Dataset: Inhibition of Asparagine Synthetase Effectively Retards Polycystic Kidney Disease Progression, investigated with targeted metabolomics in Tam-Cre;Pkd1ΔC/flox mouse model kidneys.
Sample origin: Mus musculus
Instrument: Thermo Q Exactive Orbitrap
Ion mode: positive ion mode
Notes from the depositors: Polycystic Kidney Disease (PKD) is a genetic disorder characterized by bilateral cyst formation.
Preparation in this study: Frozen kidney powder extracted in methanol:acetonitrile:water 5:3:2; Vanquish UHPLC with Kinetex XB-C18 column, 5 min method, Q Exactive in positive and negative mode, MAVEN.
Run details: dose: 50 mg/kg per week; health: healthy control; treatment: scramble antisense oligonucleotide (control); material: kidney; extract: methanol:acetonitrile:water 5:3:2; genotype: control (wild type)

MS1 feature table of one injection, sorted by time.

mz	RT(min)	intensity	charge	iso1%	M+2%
813.684	2.07	1.0e5	-	-	-
223.096	2.07	9.8e4	-	-	-
678.471	2.07	8.1e4	-	-	-
214.253	2.07	4.2e5	-	-	-
112.520	2.07	1.7e5	-	-	-
136.022	2.07	1.6e5	-	-	-
290.284	2.07	1.5e5	-	-	-
269.211	2.07	1.2e5	-	-	-
835.605	2.07	4.7e5	-	-	-
745.594	2.07	2.2e5	-	-	-
377.233	2.07	1.9e5	-	-	-
652.419	2.07	1.5e5	1	35	-
105.091	2.07	1.1e5	-	-	-
313.321	2.07	8.9e4	-	-	-
282.279	2.08	1.4e6	1	21	-
416.337	2.08	9.9e5	1	26	-
69.070	2.08	9.1e5	-	-	-
446.327	2.08	8.1e5	1	28	-
143.143	2.08	3.8e5	-	-	-
180.138	2.08	2.5e5	-	-	-
317.660	2.08	2.0e5	-	-	-
815.701	2.08	1.7e5	-	-	-
297.146	2.08	1.6e5	2	34	-
272.222	2.08	1.4e5	-	-	-
770.967	2.08	1.2e5	-	-	-
161.154	2.08	1.0e5	-	-	-
654.916	2.08	1.0e5	2	103	-
87.081	2.08	1.0e5	-	-	-
316.285	2.08	7.4e4	-	-	-
307.149	2.08	7.2e4	-	-	-
316.660	2.08	7.3e5	2	32	-
523.300	2.08	6.7e5	2	49	-
101.035	2.08	4.0e5	-	-	-
270.316	2.08	3.1e5	-	-	-
306.152	2.08	2.1e5	-	-	-
478.329	2.08	1.8e5	-	-	-
275.633	2.08	1.8e5	-	-	-
211.169	2.08	1.7e5	-	-	-
534.296	2.08	1.4e5	-	-	-
500.379	2.08	1.3e5	-	-	-
626.917	2.08	1.3e5	2	70	-
117.066	2.08	1.0e5	-	-	-
152.071	2.08	1.0e5	-	-	-
680.429	2.08	8.7e4	-	-	-
538.316	2.08	8.7e4	-	-	-
175.148	2.08	8.2e4	-	-	-
422.326	2.09	8.8e5	1	23	-
650.439	2.09	4.2e5	1	38	-
310.664	2.09	1.6e5	-	-	-
193.159	2.09	1.2e5	-	-	-
124.337	2.09	8.1e4	-	-	-
770.568	2.09	7.7e4	-	-	-
213.146	2.09	1.1e6	1	10	-
202.078	2.09	1.1e6	-	-	-
191.164	2.09	4.3e5	-	-	-
250.178	2.09	3.1e5	-	-	-
676.418	2.09	2.5e5	1	29	-
537.315	2.09	2.5e5	2	81	-
374.326	2.09	2.2e5	-	-	-
770.602	2.09	1.6e5	1	58	-
746.607	2.09	1.3e5	-	-	-
115.112	2.09	1.1e5	-	-	-
357.301	2.09	1.1e5	-	-	-
67.042	2.09	8.2e4	-	-	-
347.314	2.09	8.1e4	-	-	-
255.159	2.10	2.5e5	-	-	-
540.366	2.10	1.5e5	-	-	-
574.277	2.10	1.0e5	-	-	-
882.514	2.10	9.7e4	-	-	-
272.258	2.10	8.8e5	1	17	-
404.207	2.10	7.6e5	1	27	-
223.064	2.10	7.1e5	-	-	-
409.162	2.10	2.9e5	-	-	-
796.585	2.10	2.2e5	-	-	-
87.177	2.10	1.4e5	-	-	-
90.008	2.10	1.3e5	-	-	-
135.081	2.10	1.2e5	-	-	-
267.123	2.10	1.2e5	-	-	-
430.222	2.10	1.1e5	-	-	-
466.222	2.10	1.1e5	-	-	-
224.063	2.10	9.5e4	-	-	-
768.591	2.11	1.1e6	-	-	-
546.353	2.11	7.7e5	1	31	-
328.137	2.11	5.9e5	1	23	-
240.269	2.11	3.4e5	-	-	-
550.278	2.11	3.0e5	1	23	-
330.675	2.11	2.6e5	-	-	-
302.284	2.11	2.4e5	-	-	-
199.180	2.11	1.5e5	-	-	-
778.575	2.11	1.5e5	-	-	-
177.164	2.11	1.5e5	-	-	-
284.295	2.11	1.2e5	-	-	-
221.074	2.11	1.1e5	-	-	-
338.261	2.11	9.9e4	-	-	-
572.372	2.11	8.9e4	-	-	-
601.374	2.11	8.5e4	2	120	-
442.353	2.11	1.1e6	1	21	-
279.093	2.11	3.0e5	-	-	-
151.075	2.11	1.7e5	-	-	-
195.174	2.11	1.5e5	-	-	-
153.127	2.11	1.1e5	-	-	-
812.672	2.11	8.8e4	-	-	-
668.430	2.11	8.8e4	-	-	-
331.248	2.11	1.8e6	1	18	-
302.306	2.11	7.0e5	1	23	-
295.227	2.11	6.6e5	1	18	-
353.230	2.11	6.0e5	1	20	-
313.237	2.11	3.8e5	-	-	-
206.067	2.11	3.0e5	-	-	-
305.312	2.11	2.8e5	-	-	-
228.269	2.11	2.1e5	-	-	-
579.361	2.11	1.7e5	2	45	-
193.122	2.11	1.7e5	-	-	-
353.299	2.11	1.2e5	-	-	-
742.575	2.11	1.1e5	-	-	-
769.560	2.11	8.8e4	-	-	-
283.263	2.11	7.6e4	-	-	-
111.020	2.12	1.7e6	-	-	-
91.054	2.12	7.5e5	-	-	-
76.075	2.12	5.6e5	-	-	-
310.162	2.12	5.3e5	-	-	-
91.055	2.12	2.8e5	-	-	-
212.237	2.12	2.4e5	-	-	-
557.348	2.12	1.8e5	2	61	-
192.138	2.12	1.8e5	-	-	-
744.555	2.12	1.8e5	1	57	-
87.401	2.12	1.6e5	-	-	-
772.585	2.12	1.5e5	-	-	-
185.154	2.12	1.4e5	-	-	-
838.629	2.12	1.3e5	-	-	-
76.075	2.12	1.1e5	-	-	-
580.361	2.12	9.1e5	1	33	-
472.342	2.12	4.7e5	1	36	-
836.617	2.12	3.9e5	-	-	-
622.408	2.12	2.7e5	-	-	-
535.335	2.12	2.6e5	2	71	-
582.377	2.12	2.4e5	1	39	-
573.032	2.12	1.9e5	-	-	-
571.035	2.12	1.5e5	-	-	-
90.008	2.12	1.3e5	-	-	-
746.570	2.12	1.0e5	-	-	-
327.216	2.12	1.0e5	-	-	-
806.606	2.12	9.9e4	1	67	-
506.360	2.12	8.8e4	-	-	-
681.997	2.12	8.7e4	-	-	-
840.588	2.12	7.8e4	-	-	-
769.594	2.13	5.4e5	-	-	-
616.177	2.13	2.4e5	1	30	-
99.512	2.13	2.2e5	-	-	-
816.704	2.13	1.3e5	-	-	-
493.786	2.13	1.1e5	-	-	-
344.316	2.13	9.9e4	-	-	-
796.617	2.13	9.1e4	-	-	-
181.122	2.13	8.6e4	-	-	-
721.558	2.13	8.1e4	-	-	-
774.601	2.13	7.9e4	-	-	-
436.766	2.13	7.6e4	-	-	-
528.411	2.13	7.4e4	-	-	-
754.574	2.13	7.3e4	-	-	-
513.322	2.13	3.3e5	2	59	-
242.284	2.13	1.9e5	-	-	-
821.625	2.13	1.6e5	-	-	-
99.014	2.13	1.5e5	-	-	-
515.800	2.13	1.2e5	-	-	-
471.773	2.13	1.1e5	-	-	-
558.421	2.13	9.9e4	-	-	-
260.168	2.14	7.0e5	1	14	-
491.309	2.14	3.5e5	2	36	-
469.296	2.14	2.6e5	2	49	-
330.300	2.14	1.6e5	-	-	-
659.984	2.14	1.3e5	-	-	-
225.149	2.14	9.1e4	-	-	-
449.760	2.14	8.2e4	-	-	-
828.554	2.14	7.3e4	-	-	-
110.071	2.14	7.6e5	-	-	-
198.185	2.14	5.9e5	-	-	-
299.183	2.14	4.5e5	-	-	-
327.008	2.14	4.2e5	-	-	-
277.201	2.14	4.0e5	-	-	-
329.005	2.14	3.9e5	-	-	-
311.185	2.14	3.9e5	-	-	-
171.138	2.14	3.4e5	-	-	-
178.123	2.14	3.0e5	-	-	-
331.002	2.14	1.6e5	-	-	-
225.196	2.14	1.6e5	-	-	-
451.320	2.14	1.1e5	-	-	-
796.614	2.14	1.1e5	-	-	-
447.283	2.14	9.1e4	-	-	-
90.008	2.14	8.8e4	-	-	-
440.358	2.14	7.2e4	-	-	-
294.227	2.15	3.4e5	-	-	-
115.050	2.15	2.8e5	-	-	-
87.055	2.15	1.7e5	-	-	-
194.154	2.15	6.3e5	1	13	-
387.193	2.15	5.5e5	1	24	-
384.322	2.15	1.4e5	-	-	-
468.368	2.15	1.1e5	-	-	-
832.505	2.15	1.1e5	-	-	-
758.535	2.15	1.0e5	-	-	-
500.277	2.15	8.3e4	-	-	-
623.412	2.15	7.4e4	-	-	-
393.286	2.16	6.5e5	-	-	-
376.259	2.16	2.9e5	-	-	-
398.241	2.16	1.6e5	-	-	-
111.522	2.16	1.4e5	-	-	-
442.338	2.16	1.4e5	-	-	-
659.482	2.16	1.2e5	-	-	-
348.326	2.16	1.2e5	-	-	-
788.479	2.16	1.0e5	-	-	-
421.317	2.16	8.6e4	-	-	-
334.311	2.16	8.5e4	-	-	-
758.525	2.16	7.9e4	-	-	-
474.358	2.16	3.3e5	1	28	-
700.427	2.16	1.4e5	1	47	-
99.014	2.16	1.4e5	-	-	-
744.453	2.16	1.3e5	-	-	-
415.212	2.16	1.2e6	1	27	-
432.238	2.16	6.3e5	1	23	-
386.327	2.16	3.8e5	-	-	-
177.055	2.16	2.3e5	-	-	-
151.112	2.16	2.1e5	-	-	-
149.023	2.16	1.8e5	-	-	-
114.074	2.16	1.8e5	-	-	-
437.193	2.16	1.8e5	-	-	-
223.096	2.16	1.7e5	-	-	-
458.254	2.16	1.6e5	-	-	-
177.127	2.16	1.5e5	-	-	-
235.133	2.16	1.4e5	-	-	-
494.254	2.16	1.2e5	-	-	-
127.112	2.16	8.1e4	-	-	-
90.067	2.17	2.4e5	-	-	-
249.206	2.17	2.0e5	-	-	-
544.338	2.17	1.9e5	-	-	-
295.190	2.17	1.7e5	-	-	-
255.195	2.17	1.4e5	-	-	-
271.188	2.17	1.4e5	-	-	-
656.401	2.17	1.4e5	-	-	-
266.284	2.17	1.3e5	-	-	-
548.371	2.17	8.8e4	-	-	-
740.559	2.17	7.8e4	-	-	-
550.387	2.17	7.6e4	-	-	-
288.641	2.17	2.0e5	-	-	-
297.243	2.17	1.2e5	-	-	-
612.374	2.17	1.2e5	-	-	-
227.201	2.17	1.1e5	-	-	-
172.170	2.18	2.0e5	-	-	-
418.243	2.18	9.0e4	-	-	-
594.377	2.19	6.9e5	1	33	-
256.300	2.19	2.2e5	-	-	-
103.087	2.19	2.1e5	-	-	-
455.385	2.19	1.5e5	-	-	-
637.970	2.19	1.4e5	-	-	-
498.400	2.19	1.0e5	-	-	-
616.463	2.19	9.5e4	-	-	-
373.295	2.19	7.5e4	-	-	-
201.185	2.19	1.2e5	-	-	-
297.076	2.20	1.6e5	-	-	-
330.337	2.20	1.3e5	-	-	-
454.374	2.20	1.2e5	-	-	-
319.058	2.20	8.4e4	-	-	-
606.377	2.20	1.1e5	-	-	-
542.427	2.20	1.1e5	-	-	-
412.342	2.20	1.0e5	-	-	-
410.348	2.20	9.7e4	-	-	-
298.347	2.20	3.2e5	1	29	-
318.316	2.20	1.3e5	1	22	-
637.468	2.20	1.2e5	-	-	-
256.227	2.21	1.4e5	-	-	-
212.201	2.21	2.2e5	-	-	-
371.327	2.22	1.1e6	1	21	-
450.358	2.22	4.4e5	1	32	17
174.128	2.22	2.7e5	-	-	-
191.143	2.22	2.1e5	-	-	-
617.933	2.22	7.2e4	-	-	-
286.310	2.23	2.4e5	1	23	-
615.455	2.23	1.4e5	2	85	-
500.380	2.23	1.1e5	-	-	-
408.332	2.23	1.0e5	-	-	-
183.080	2.23	9.4e4	-	-	-
74.060	2.23	5.7e5	-	-	-
96.056	2.23	1.5e5	-	-	-
456.353	2.23	1.2e5	-	-	-
71.060	2.23	8.6e4	-	-	-
367.332	2.23	7.9e4	-	-	-
170.096	2.24	1.4e6	1	11	-
212.616	2.24	1.2e5	-	-	-
219.095	2.24	4.7e5	-	-	-
412.327	2.24	1.2e5	-	-	-
90.008	2.24	1.2e5	-	-	-
307.248	2.24	1.0e5	-	-	-
329.230	2.24	9.3e4	-	-	-
666.434	2.25	2.3e5	1	42	-
281.295	2.25	9.5e4	-	-	-
324.274	2.25	9.2e4	-	-	-
74.096	2.25	1.4e6	-	-	-
697.432	2.25	9.2e4	-	-	-
263.222	2.25	8.1e4	-	-	-
319.227	2.25	7.7e4	-	-	-
299.258	2.25	2.3e5	-	-	-
281.247	2.25	1.6e5	-	-	-
190.109	2.25	1.0e5	-	-	-
128.082	2.25	9.6e4	-	-	-
675.419	2.25	9.1e4	2	75	-
764.523	2.26	1.9e6	1	44	-
526.293	2.26	1.8e6	1	28	4
242.284	2.26	1.0e6	1	20	-
193.122	2.26	4.9e5	-	-	-
444.368	2.26	3.0e5	1	29	-
752.559	2.26	2.9e5	1	63	-
111.522	2.26	1.7e5	-	-	-
84.510	2.26	1.6e5	-	-	-
290.610	2.26	1.3e5	-	-	-
274.184	2.26	9.9e4	-	-	-
84.947	2.26	8.3e4	-	-	-
795.575	2.26	7.2e4	-	-	-
167.070	2.26	1.1e6	1	7	-
409.724	2.26	1.9e5	-	-	-
99.014	2.26	1.5e5	-	-	-
209.154	2.26	1.3e5	-	-	-
90.008	2.26	8.2e4	-	-	-
244.227	2.27	8.5e5	1	17	-
182.009	2.27	7.9e5	1	8	-
653.406	2.27	1.4e5	2	74	-
199.169	2.27	7.9e4	-	-	-
609.379	2.27	3.4e5	2	80	-
206.096	2.27	2.8e5	-	-	-
631.393	2.27	2.5e5	2	107	-
593.442	2.27	2.0e5	2	58	-
515.366	2.27	1.4e5	2	47	-
611.857	2.27	1.2e5	-	-	-
696.467	2.27	1.1e5	3	76	-
163.991	2.27	9.3e4	-	-	-
792.551	2.27	8.6e4	-	-	-
468.390	2.27	8.4e4	-	-	-
512.416	2.27	7.8e4	-	-	-
537.379	2.27	7.3e4	-	-	-
493.353	2.28	1.7e5	2	61	-
667.117	2.28	8.4e4	3	124	-
587.366	2.28	4.3e5	2	76	-
382.316	2.28	1.8e5	-	-	-
589.844	2.28	1.5e5	2	74	-
565.353	2.29	5.0e5	2	62	-
471.340	2.29	2.3e5	2	57	-
338.290	2.29	2.0e5	-	-	-
568.332	2.29	1.9e5	-	-	-
343.245	2.29	1.8e5	-	-	-
567.831	2.29	1.6e5	-	-	-
321.264	2.29	1.3e5	-	-	-
652.441	2.29	1.2e5	3	88	-
681.792	2.29	1.1e5	3	83	-
473.818	2.29	8.7e4	-	-	-
646.474	2.29	7.3e4	-	-	-
101.035	2.29	9.1e5	-	-	-
543.340	2.29	5.2e5	2	65	-
476.373	2.29	3.7e5	1	32	-
449.327	2.29	2.5e5	2	46	-
88.076	2.29	2.4e5	-	-	-
571.429	2.29	2.0e5	2	76	-
100.063	2.29	2.0e5	-	-	-
96.056	2.29	1.8e5	-	-	-
117.066	2.29	1.6e5	-	-	-
72.044	2.29	1.2e5	-	-	-
154.134	2.29	7.7e4	-	-	-
402.358	2.29	1.3e6	1	23	-
154.990	2.29	1.1e6	-	-	-
521.327	2.29	4.8e5	2	54	-
523.805	2.29	2.5e5	2	55	-
545.818	2.29	2.2e5	2	70	-
502.330	2.29	1.7e5	2	47	-
561.379	2.29	1.4e5	-	-	-
135.079	2.29	1.4e5	-	-	-
573.907	2.29	1.2e5	2	55	-
451.805	2.29	1.1e5	-	-	-
524.343	2.29	1.0e5	-	-	-
410.226	2.29	9.9e4	-	-	-
315.195	2.29	9.6e4	-	-	-
637.765	2.29	9.2e4	3	124	-
504.807	2.29	8.9e4	-	-	-
558.421	2.29	8.4e4	-	-	-
183.988	2.29	8.1e4	-	-	-
111.020	2.30	1.4e6	-	-	-
539.366	2.30	2.1e5	-	-	-
499.314	2.30	2.1e5	2	65	-
501.792	2.30	1.6e5	-	-	-
255.232	2.30	1.4e5	-	-	-
429.792	2.30	1.2e5	-	-	-
332.317	2.30	1.2e5	-	-	-
427.314	2.30	1.1e5	-	-	-
602.448	2.30	8.8e4	-	-	-
736.448	2.30	8.3e4	-	-	-
480.317	2.30	1.9e5	-	-	-
111.522	2.30	1.2e5	-	-	-
648.396	2.30	9.8e4	-	-	-
608.414	2.30	9.2e4	-	-	-
792.570	2.30	7.6e4	-	-	-
517.353	2.31	4.1e5	2	58	-
854.547	2.31	1.5e5	-	-	-
623.090	2.31	1.2e5	3	59	-
618.666	2.31	9.8e4	-	-	-
936.568	2.31	8.4e4	-	-	-
